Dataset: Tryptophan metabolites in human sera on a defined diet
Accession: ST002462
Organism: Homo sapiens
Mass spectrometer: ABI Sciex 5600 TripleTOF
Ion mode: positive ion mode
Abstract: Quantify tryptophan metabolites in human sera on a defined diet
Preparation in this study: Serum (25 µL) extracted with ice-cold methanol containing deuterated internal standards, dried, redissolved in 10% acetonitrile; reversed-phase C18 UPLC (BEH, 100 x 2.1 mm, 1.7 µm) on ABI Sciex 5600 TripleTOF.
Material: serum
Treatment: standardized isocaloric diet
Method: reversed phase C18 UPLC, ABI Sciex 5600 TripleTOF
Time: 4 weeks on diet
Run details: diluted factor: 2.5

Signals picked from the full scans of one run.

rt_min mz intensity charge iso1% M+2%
7.21 141.971 2.8e2 - - -
7.21 138.992 1.6e2 - - -
7.21 152.084 1.0e2 - - -
7.25 255.187 3.8e2 - - -
7.25 234.006 1.5e2 - - -
7.25 101.972 8.7e1 - - -
7.25 135.957 6.5e1 - - -
7.25 64.003 5.6e1 - - -
7.28 108.089 3.0e2 - - -
7.28 205.107 2.8e2 - - -
7.28 295.242 2.4e2 - - -
7.28 297.164 2.3e2 - - -
7.28 167.122 2.2e2 - - -
7.28 191.123 1.6e2 - - -
7.32 219.161 2.2e2 - - -
7.32 156.118 1.9e2 - - -
7.32 187.079 1.4e2 - - -
7.32 368.279 1.3e2 - - -
7.32 200.095 9.5e1 - - -
7.32 252.187 6.7e1 - - -
7.32 226.203 5.9e1 - - -
7.36 253.170 7.9e2 - - -
7.36 269.165 3.8e2 - - -
7.36 317.228 3.6e2 - - -
7.36 235.192 9.0e1 - - -
7.36 132.015 6.3e1 - - -
7.40 109.110 7.1e2 - - -
7.40 155.120 6.2e2 - - -
7.40 140.082 2.4e2 - - -
7.40 355.112 7.6e1 - - -
7.40 170.133 7.2e1 - - -
7.40 172.994 6.6e1 - - -
7.40 120.091 6.0e1 - - -
7.44 123.091 6.5e2 - - -
7.44 111.090 6.0e2 - - -
7.44 281.085 4.5e2 - - -
7.44 139.124 4.4e2 - - -
7.44 81.075 3.6e2 - - -
7.44 93.077 3.3e2 - - -
7.44 91.061 2.8e2 - - -
7.44 167.086 2.1e2 - - -
7.44 371.144 1.4e2 - - -
7.44 249.135 8.6e1 - - -
7.48 277.133 6.5e2 - - -
7.48 291.085 3.4e2 - - -
7.48 179.124 2.2e2 - - -
7.48 133.113 2.0e2 - - -
7.48 171.014 1.7e2 - - -
7.48 305.187 1.6e2 - - -
7.48 128.080 1.5e2 - - -
7.48 123.066 1.5e2 - - -
7.48 195.140 1.4e2 - - -
7.48 112.085 1.2e2 - - -
7.48 302.180 1.1e2 - - -
7.48 97.962 1.0e2 - - -
7.48 133.940 9.0e1 - - -
7.48 198.168 8.7e1 - - -
7.48 181.138 8.1e1 - - -
7.51 278.226 8.0e2 - - -
7.51 362.142 4.9e2 - - -
7.51 83.055 4.2e2 - - -
7.51 241.278 1.5e2 - - -
7.51 207.125 1.0e2 - - -
7.51 351.345 7.7e1 - - -
7.55 197.102 2.2e2 - - -
7.55 331.211 1.4e2 - - -
7.55 267.151 9.7e1 - - -
7.59 158.132 6.1e2 - - -
7.59 435.307 5.6e2 - - -
7.59 391.328 4.3e2 1 26 -
7.59 265.133 3.4e2 - - -
7.59 226.165 3.1e2 - - -
7.59 243.151 2.6e2 - - -
7.59 151.125 2.2e2 - - -
7.59 371.356 1.6e2 - - -
7.59 358.241 1.2e2 - - -
7.59 393.342 8.6e1 - - -
7.59 223.120 6.8e1 - - -
7.63 245.140 3.3e2 - - -
7.63 413.317 2.3e2 - - -
7.63 123.127 2.3e2 - - -
7.63 144.115 1.4e2 - - -
7.63 270.308 7.3e1 - - -
7.67 123.091 8.1e2 - - -
7.67 109.110 6.7e2 - - -
7.67 257.163 5.0e2 - - -
7.67 95.093 4.1e2 - - -
7.67 141.104 3.5e2 - - -
7.67 193.141 2.6e2 - - -
7.67 105.078 2.5e2 - - -
7.67 339.273 2.3e2 - - -
7.67 223.157 1.9e2 - - -
7.67 165.141 1.4e2 - - -
7.67 147.129 1.3e2 - - -
7.67 143.118 6.1e1 - - -
7.71 97.973 5.9e2 - - -
7.71 351.195 5.1e2 - - -
7.71 155.122 4.0e2 - - -
7.71 353.356 3.8e2 - - -
7.71 235.193 3.1e2 - - -
7.71 157.981 3.0e2 - - -
7.71 56.967 2.7e2 - - -
7.71 126.971 2.7e2 - - -
7.71 72.942 2.3e2 - - -
7.71 465.499 2.2e2 - - -
7.71 237.133 2.1e2 - - -
7.71 99.051 2.0e2 - - -
7.71 370.396 2.0e2 - - -
7.71 110.018 1.1e2 - - -
7.71 141.082 1.0e2 - - -
7.71 87.952 6.4e1 - - -
7.82 167.087 1.1e2 - - -
7.82 177.145 9.6e1 - - -
7.82 138.993 5.7e1 - - -
7.82 207.156 4.7e1 - - -
7.86 223.118 1.6e2 - - -
7.86 315.210 1.3e2 - - -
7.86 261.153 1.2e2 - - -
7.86 132.015 7.4e1 - - -
7.90 120.091 2.0e2 - - -
7.90 161.111 1.2e2 - - -
7.90 279.150 8.7e1 - - -
7.90 211.157 7.9e1 - - -
7.90 223.087 5.9e1 - - -
7.94 131.100 6.2e2 - - -
7.94 209.139 1.7e2 - - -
7.94 171.097 1.2e2 - - -
7.97 229.165 3.2e2 - - -
7.97 228.221 7.6e1 - - -
8.01 117.944 8.0e2 - - -
8.01 98.969 7.6e2 - - -
8.01 371.296 7.6e2 - - -
8.01 233.103 6.9e2 - - -
8.01 269.166 6.2e2 - - -
8.01 352.353 5.5e2 - - -
8.01 369.393 5.5e2 - - -
8.01 220.135 4.1e2 - - -
8.01 142.979 3.4e2 - - -
8.01 114.980 3.3e2 - - -
8.01 295.185 3.2e2 - - -
8.01 413.313 3.0e2 - - -
8.01 99.956 2.3e2 - - -
8.01 225.281 2.1e2 - - -
8.01 371.142 2.1e2 - - -
8.01 94.973 2.0e2 - - -
8.01 169.103 1.9e2 - - -
8.01 154.979 1.7e2 - - -
8.01 90.955 1.7e2 - - -
8.01 98.991 1.5e2 - - -
8.01 97.960 1.5e2 - - -
8.01 213.134 1.3e2 - - -
8.01 199.114 1.3e2 - - -
8.01 111.127 1.3e2 - - -
8.01 225.115 1.2e2 - - -
8.01 131.979 1.2e2 - - -
8.01 237.174 9.5e1 - - -
8.01 130.097 8.8e1 - - -
8.01 144.078 8.3e1 - - -
8.01 81.943 7.7e1 - - -
8.01 375.237 7.5e1 - - -
8.01 116.080 6.6e1 - - -
8.01 163.956 3.9e1 - - -
8.05 109.110 8.2e2 - - -
8.05 383.306 2.7e2 - - -
8.05 149.074 1.8e2 - - -
8.05 101.067 9.3e1 - - -
8.05 113.044 9.0e1 - - -
8.05 236.152 8.5e1 - - -
8.05 143.048 5.8e1 - - -
8.05 56.014 5.5e1 - - -
8.05 79.004 5.3e1 - - -
8.09 155.120 6.4e2 - - -
8.09 300.175 4.0e2 - - -
8.09 268.133 2.8e2 - - -
8.09 220.204 2.5e2 - - -
8.09 161.027 2.4e2 - - -
8.09 279.191 2.1e2 - - -
8.09 115.949 1.7e2 - - -
8.09 133.941 1.5e2 - - -
8.09 82.020 7.6e1 - - -
8.13 385.229 3.2e2 - - -
8.13 209.101 1.7e2 - - -
8.13 96.053 6.4e1 - - -
8.17 153.141 8.1e2 - - -
8.17 139.087 7.6e2 - - -
8.17 124.975 6.6e2 - - -
8.17 115.974 5.6e2 - - -
8.17 135.128 5.0e2 - - -
8.17 80.055 4.9e2 1 12 -
8.17 335.163 4.5e2 - - -
8.17 181.139 3.7e2 - - -
8.17 163.127 3.7e2 - - -
8.17 100.965 3.3e2 - - -
8.17 203.073 3.0e2 - - -
8.17 219.196 2.9e2 - - -
8.17 129.079 2.4e2 - - -
8.17 128.981 2.1e2 - - -
8.17 206.111 1.8e2 - - -
8.17 163.090 1.8e2 - - -
8.17 101.948 1.7e2 - - -
8.17 93.078 1.6e2 - - -
8.17 167.933 1.5e2 - - -
8.17 152.086 1.4e2 - - -
8.17 165.106 1.4e2 - - -
8.17 102.099 1.3e2 - - -
8.17 225.983 1.2e2 - - -
8.17 123.108 1.1e2 - - -
8.17 137.073 1.1e2 - - -
8.17 85.946 1.1e2 - - -
8.17 113.115 1.0e2 - - -
8.17 87.949 9.7e1 - - -
8.17 100.083 9.7e1 - - -
8.17 125.996 9.3e1 - - -
8.17 218.951 9.2e1 - - -
8.17 327.114 7.5e1 - - -
8.17 177.071 7.4e1 - - -
8.17 91.512 6.6e1 - - -
8.17 184.903 6.6e1 - - -
8.20 177.108 4.1e2 - - -
8.20 69.998 1.8e2 - - -
8.20 79.060 1.1e2 - - -
8.20 109.073 5.4e1 - - -
8.24 217.127 7.6e2 - - -
8.24 271.231 7.3e2 - - -
8.24 352.349 6.9e2 - - -
8.24 145.943 6.0e2 - - -
8.24 179.123 4.9e2 - - -
8.24 281.166 4.9e2 - - -
8.24 271.185 4.8e2 - - -
8.24 239.114 4.7e2 - - -
8.24 137.109 4.7e2 - - -
8.24 183.157 4.7e2 - - -
8.24 391.327 4.4e2 - - -
8.24 173.095 4.2e2 - - -
8.24 215.148 4.1e2 - - -
8.24 117.969 3.6e2 - - -
8.24 208.965 3.5e2 - - -
8.24 99.977 3.3e2 - - -
8.24 172.149 3.2e2 - - -
8.24 239.151 3.1e2 - - -
8.24 151.125 3.1e2 - - -
8.24 155.098 3.0e2 - - -
8.24 341.132 3.0e2 - - -
8.24 151.089 2.9e2 - - -
8.24 427.336 2.3e2 - - -
8.24 107.094 2.3e2 - - -
8.24 393.339 2.2e2 - - -
8.24 349.223 1.8e2 - - -
8.24 345.194 1.8e2 - - -
8.24 336.165 1.8e2 - - -
8.24 175.130 1.7e2 - - -
8.24 186.239 1.6e2 - - -
8.24 102.021 1.6e2 - - -
8.24 158.131 1.6e2 - - -
8.24 110.019 1.6e2 - - -
8.24 113.069 1.5e2 - - -
8.24 133.114 1.5e2 - - -
8.24 104.079 1.5e2 - - -
8.24 325.200 1.5e2 - - -
8.24 86.102 1.4e2 - - -
8.24 157.100 1.4e2 - - -
8.24 367.341 1.2e2 - - -
8.24 104.017 1.2e2 - - -
8.24 279.188 1.2e2 - - -
8.24 86.066 1.0e2 - - -
8.24 158.017 1.0e2 - - -
8.24 239.262 1.0e2 - - -
8.24 215.110 9.4e1 - - -
8.24 135.958 9.4e1 - - -
8.24 275.919 8.0e1 - - -
8.28 327.213 5.9e2 - - -
8.28 55.937 2.2e2 - - -
8.28 112.086 4.4e1 - - -
8.36 157.137 5.9e2 - - -
8.36 121.111 5.7e2 - - -
8.36 278.203 4.3e2 - - -
8.36 203.161 2.8e2 - - -
8.36 221.139 1.7e2 - - -
8.36 123.065 1.2e2 - - -
8.36 141.003 1.1e2 - - -
8.36 207.160 9.8e1 - - -
8.36 85.000 7.0e1 - - -
8.36 68.998 6.4e1 - - -
8.36 75.049 3.4e1 - - -
8.40 258.914 9.7e1 - - -
8.43 449.325 3.2e2 - - -
8.43 249.135 2.1e2 - - -
8.43 125.975 9.2e1 - - -
8.43 221.175 8.5e1 - - -
8.43 444.369 7.8e1 - - -
8.47 194.134 5.4e2 1 14 -
8.47 279.124 5.1e2 - - -
8.47 309.261 4.7e2 - - -
8.47 261.159 4.3e2 - - -
8.47 236.964 4.1e2 - - -
8.47 126.975 3.7e2 - - -
8.47 353.354 3.2e2 - - -
8.47 279.192 2.7e2 - - -
8.47 313.178 2.7e2 - - -
8.47 219.195 2.5e2 - - -
8.47 187.082 2.1e2 - - -
8.47 305.191 2.0e2 - - -
8.47 225.281 1.7e2 - - -
8.47 116.985 1.6e2 - - -
8.47 182.979 1.4e2 - - -
8.47 200.094 1.3e2 - - -
8.47 171.094 1.2e2 - - -
8.47 97.961 9.2e1 - - -
8.47 223.087 8.5e1 - - -
8.47 81.943 5.2e1 - - -
8.51 211.116 3.2e2 - - -
8.51 172.150 3.0e2 - - -
8.51 251.153 2.7e2 - - -
8.51 130.098 4.4e1 - - -
8.55 203.070 3.6e2 - - -
8.55 255.187 2.9e2 - - -
8.55 115.086 2.6e2 - - -
8.55 261.154 1.8e2 - - -
8.55 244.180 1.7e2 - - -
8.55 235.195 1.5e2 - - -
8.55 277.171 1.4e2 - - -
8.55 234.007 1.2e2 - - -
8.55 327.114 8.5e1 - - -
8.55 214.201 7.0e1 - - -
8.55 144.009 5.0e1 - - -
8.59 273.199 6.2e2 - - -
8.59 59.052 7.0e1 - - -
8.59 69.017 4.1e1 - - -
8.63 233.010 6.3e2 - - -
8.63 259.971 2.0e2 - - -
8.63 224.091 1.0e2 - - -
8.66 107.094 7.2e2 - - -
8.66 215.081 6.5e2 - - -
8.66 135.092 6.1e2 - - -
8.66 143.120 5.4e2 - - -
8.66 193.141 5.4e2 - - -
8.66 83.091 3.7e2 - - -
8.66 198.053 2.0e2 - - -
8.66 83.055 8.4e1 - - -
8.70 234.171 4.3e2 - - -
8.70 212.185 2.8e2 - - -
8.70 195.157 1.4e2 - - -
8.70 181.103 1.2e2 - - -
8.74 127.122 7.2e2 - - -
8.74 121.111 4.7e2 - - -
8.74 195.119 3.8e2 - - -
8.74 155.121 3.7e2 - - -
8.74 95.092 2.7e2 - - -
8.74 353.291 1.5e2 - - -
8.74 163.128 1.5e2 - - -
8.74 157.136 1.0e2 - - -
8.74 159.130 4.6e1 - - -
8.78 375.277 2.7e2 - - -
8.78 355.149 1.7e2 - - -
8.78 152.075 1.6e2 - - -
8.78 213.171 1.5e2 - - -
8.78 186.165 1.4e2 - - -
8.78 93.077 1.1e2 - - -
8.78 205.144 1.1e2 - - -
8.78 392.331 1.0e2 - - -
8.78 158.134 8.9e1 - - -
8.78 207.121 8.6e1 - - -
8.78 206.106 5.5e1 - - -
8.82 311.267 5.9e2 - - -
8.82 143.068 3.3e2 - - -
8.82 135.092 3.2e2 - - -
8.82 237.132 3.0e2 - - -
8.82 201.131 9.3e1 - - -
8.82 323.183 8.9e1 - - -
8.86 250.169 2.9e2 - - -
8.86 165.107 1.2e2 - - -
8.86 128.981 8.3e1 - - -
8.89 252.223 7.6e2 - - -
8.89 315.214 4.2e2 - - -
8.89 169.139 2.1e2 - - -
8.89 170.134 1.8e2 - - -
8.89 151.125 1.7e2 - - -
8.89 133.113 1.3e2 - - -
8.89 350.273 1.0e2 - - -
8.89 137.073 7.4e1 - - -
8.89 141.104 7.4e1 - - -
8.93 209.138 4.0e2 - - -
8.93 234.115 2.8e2 - - -
8.93 225.135 2.8e2 - - -
8.93 293.168 2.2e2 - - -
8.93 101.971 1.6e2 - - -
8.93 198.170 1.5e2 - - -
8.93 145.968 1.4e2 - - -
8.93 178.139 1.2e2 - - -
8.93 124.050 1.1e2 - - -
8.93 186.239 7.6e1 - - -
8.97 313.191 2.2e2 - - -
8.97 69.049 2.0e2 - - -
8.97 56.052 1.7e2 - - -
8.97 56.968 1.5e2 - - -
8.97 73.949 7.2e1 - - -
8.97 135.056 5.4e1 - - -
9.05 240.182 6.7e2 - - -
9.05 139.124 5.8e2 - - -
9.05 172.149 3.8e2 - - -
